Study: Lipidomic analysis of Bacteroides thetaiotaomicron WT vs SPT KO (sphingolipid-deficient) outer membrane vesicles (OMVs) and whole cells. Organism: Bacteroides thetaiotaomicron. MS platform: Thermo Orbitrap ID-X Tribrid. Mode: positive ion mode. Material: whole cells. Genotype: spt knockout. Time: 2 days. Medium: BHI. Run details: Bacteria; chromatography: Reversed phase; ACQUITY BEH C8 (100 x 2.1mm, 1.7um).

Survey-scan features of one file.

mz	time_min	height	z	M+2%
419.208	5.51	6.5e4	-	-
226.180	5.55	2.8e5	1	-
221.175	5.55	1.6e5	1	-
244.191	5.55	1.4e5	1	-
334.308	5.55	1.1e5	1	-
222.183	5.55	8.9e4	1	-
368.316	5.55	8.8e4	1	-
229.180	5.55	8.3e4	-	-
249.170	5.55	7.2e4	-	-
417.369	5.55	6.5e4	-	-
256.227	5.57	9.4e4	-	-
249.185	5.57	5.3e4	-	-
428.852	5.59	5.4e4	-	-
460.868	5.60	5.0e4	-	-
904.693	5.63	5.1e4	-	-
549.144	5.63	8.5e4	-	-
611.114	5.63	7.3e4	-	-
679.102	5.63	4.9e4	-	-
363.182	5.64	2.8e5	1	-
431.169	5.64	1.4e5	1	-
377.198	5.64	1.4e5	1	-
445.185	5.64	1.4e5	1	-
507.155	5.64	1.4e5	1	-
327.221	5.64	1.1e5	1	-
439.168	5.64	1.1e5	1	-
355.216	5.64	8.5e4	1	-
535.128	5.64	7.7e4	-	-
499.157	5.64	6.8e4	1	-
313.205	5.64	6.0e4	-	-
521.171	5.64	5.7e4	-	-
354.232	5.64	5.6e4	-	-
513.172	5.64	5.2e4	1	-
295.194	5.65	2.5e5	1	-
425.153	5.65	1.0e5	1	-
493.140	5.65	9.0e4	-	-
450.873	5.65	8.3e4	-	-
543.126	5.65	6.1e4	-	-
591.403	5.65	2.5e5	1	7
598.489	5.65	5.7e4	1	-
519.261	5.66	1.7e5	1	-
363.172	5.66	1.3e5	1	-
949.587	5.66	6.8e4	1	-
506.339	5.66	5.5e4	-	-
581.232	5.67	1.5e5	1	-
573.265	5.67	1.1e5	1	-
577.297	5.67	9.9e4	1	-
649.219	5.67	8.4e4	1	-
328.321	5.67	8.0e4	1	-
404.301	5.67	6.7e4	1	-
595.247	5.67	6.7e4	1	-
725.205	5.67	5.3e4	-	-
409.256	5.67	1.2e5	1	-
554.463	5.67	5.4e4	1	-
784.578	5.68	5.0e4	1	-
510.436	5.68	4.9e4	1	-
226.180	5.70	2.9e5	1	-
259.190	5.70	2.5e5	1	-
221.175	5.70	2.2e5	1	-
334.308	5.70	1.4e5	1	-
294.168	5.70	1.4e5	1	-
636.981	5.70	1.3e5	-	-
227.164	5.70	1.2e5	-	-
222.183	5.70	1.1e5	1	-
256.227	5.70	1.0e5	-	-
245.175	5.70	9.8e4	1	-
696.526	5.70	9.3e4	1	-
740.552	5.70	6.3e4	1	-
229.180	5.70	6.0e4	-	-
340.321	5.70	4.8e4	-	-
249.170	5.71	1.1e5	-	-
220.167	5.71	6.4e4	-	-
368.316	5.71	5.4e4	1	-
652.500	5.71	9.1e4	1	-
636.479	5.72	1.9e5	1	-
284.295	5.73	2.6e5	1	-
608.474	5.73	8.0e4	1	-
306.277	5.73	5.1e4	-	-
406.329	5.74	1.3e5	1	-
338.342	5.74	1.1e5	1	-
356.292	5.74	5.8e4	-	-
564.447	5.74	5.4e4	1	-
755.532	5.76	5.8e4	2	-
297.046	5.76	5.6e4	-	-
733.519	5.77	6.1e4	2	-
711.506	5.78	1.0e5	2	-
381.298	5.79	1.4e5	1	-
689.492	5.79	1.4e5	2	-
659.288	5.80	7.0e4	-	-
667.479	5.80	1.7e5	2	-
645.466	5.82	2.2e5	2	-
623.453	5.82	2.3e5	2	-
962.735	5.82	5.3e4	1	-
601.440	5.83	2.2e5	2	-
579.427	5.84	2.1e5	2	-
557.414	5.86	1.9e5	2	-
385.214	5.86	5.8e4	1	-
535.401	5.87	1.5e5	2	-
335.292	5.87	1.4e5	1	-
371.101	5.87	9.3e4	1	19
554.176	5.87	7.5e4	1	28
355.070	5.87	4.8e4	-	-
513.387	5.88	1.2e5	2	-
650.439	5.89	1.8e5	1	-
491.374	5.89	9.3e4	2	-
293.284	5.90	1.1e5	1	-
341.305	5.90	2.1e5	1	-
469.361	5.90	5.7e4	2	-
359.316	5.91	1.5e5	1	-
397.271	5.91	5.1e4	1	-
701.510	5.91	4.9e4	-	-
665.500	5.92	1.7e5	2	-
876.662	5.92	5.7e4	1	-
491.292	5.93	2.4e5	1	-
832.636	5.93	8.2e4	1	-
343.210	5.94	1.2e5	-	-
788.609	5.94	8.6e4	1	-
702.500	5.94	5.3e4	2	-
744.583	5.95	7.9e4	1	-
680.487	5.96	6.5e4	2	-
700.557	5.96	9.2e4	1	-
658.474	5.97	6.9e4	2	-
656.531	5.98	8.4e4	1	-
636.461	5.98	9.2e4	2	-
612.505	5.99	6.5e4	1	-
614.448	6.00	8.1e4	2	-
592.435	6.00	7.1e4	2	-
568.479	6.00	6.0e4	1	-
368.425	6.01	2.8e5	1	-
594.413	6.02	9.0e4	1	-
570.421	6.02	6.2e4	2	-
652.455	6.04	9.0e4	1	-
519.406	6.04	7.8e4	1	-
1020.777	6.07	5.7e4	-	-
519.907	6.07	5.6e4	-	-
694.521	6.09	1.6e5	1	-
429.240	6.09	9.3e4	1	-
279.159	6.09	7.2e4	-	-
409.293	6.11	1.1e5	1	-
399.230	6.12	1.9e5	1	-
319.300	6.12	1.5e5	1	-
369.352	6.12	1.0e5	1	-
377.248	6.12	9.1e4	1	-
695.023	6.14	1.2e5	-	-
479.211	6.14	6.7e4	1	-
643.489	6.14	1.3e5	1	10
635.497	6.14	5.3e4	-	-
650.439	6.15	8.2e4	1	-
492.855	6.17	4.8e4	-	-
456.883	6.18	4.8e4	-	-
393.298	6.19	3.0e5	1	-
371.316	6.19	2.5e5	1	-
436.340	6.19	1.3e5	1	-
256.227	6.19	7.5e4	-	-
456.299	6.20	5.0e4	-	-
478.368	6.22	2.5e5	1	-
324.326	6.22	8.9e4	1	-
483.323	6.23	7.8e4	1	-
346.308	6.23	4.8e4	-	-
664.455	6.24	1.5e5	1	-
548.426	6.26	1.2e5	2	-
462.257	6.26	6.3e4	-	-
1078.819	6.28	6.6e4	1	21
452.870	6.29	1.8e5	-	-
338.909	6.30	1.9e5	-	-
724.043	6.32	9.8e4	2	-
757.450	6.32	7.8e4	1	-
427.282	6.33	2.5e5	1	-
666.470	6.33	1.4e5	1	-
323.226	6.34	2.2e5	1	-
405.300	6.34	1.2e5	1	-
723.542	6.34	1.1e5	-	-
535.187	6.34	1.1e5	1	-
657.505	6.34	1.0e5	-	-
521.171	6.34	9.1e4	1	-
256.227	6.34	8.9e4	-	-
436.340	6.34	8.3e4	1	-
383.247	6.34	8.1e4	-	-
577.175	6.34	6.9e4	1	-
527.188	6.34	5.8e4	-	-
541.204	6.34	5.5e4	-	-
707.133	6.34	5.1e4	-	-
391.213	6.35	2.6e5	1	-
459.201	6.35	1.3e5	1	-
473.216	6.35	1.2e5	1	-
405.229	6.35	1.2e5	1	-
453.184	6.35	1.1e5	1	-
355.252	6.35	8.8e4	1	-
467.199	6.35	8.7e4	1	-
563.159	6.35	7.6e4	1	-
639.146	6.35	7.0e4	-	-
549.203	6.35	4.9e4	1	-
437.287	6.36	1.7e5	1	-
432.332	6.36	1.0e5	1	-
450.873	6.37	9.7e4	-	-
454.867	6.38	1.4e5	-	-
682.429	6.39	4.9e4	-	-
456.864	6.40	6.6e4	-	-
747.534	6.41	8.2e4	2	-
725.521	6.42	1.2e5	2	-
425.339	6.42	9.1e4	1	-
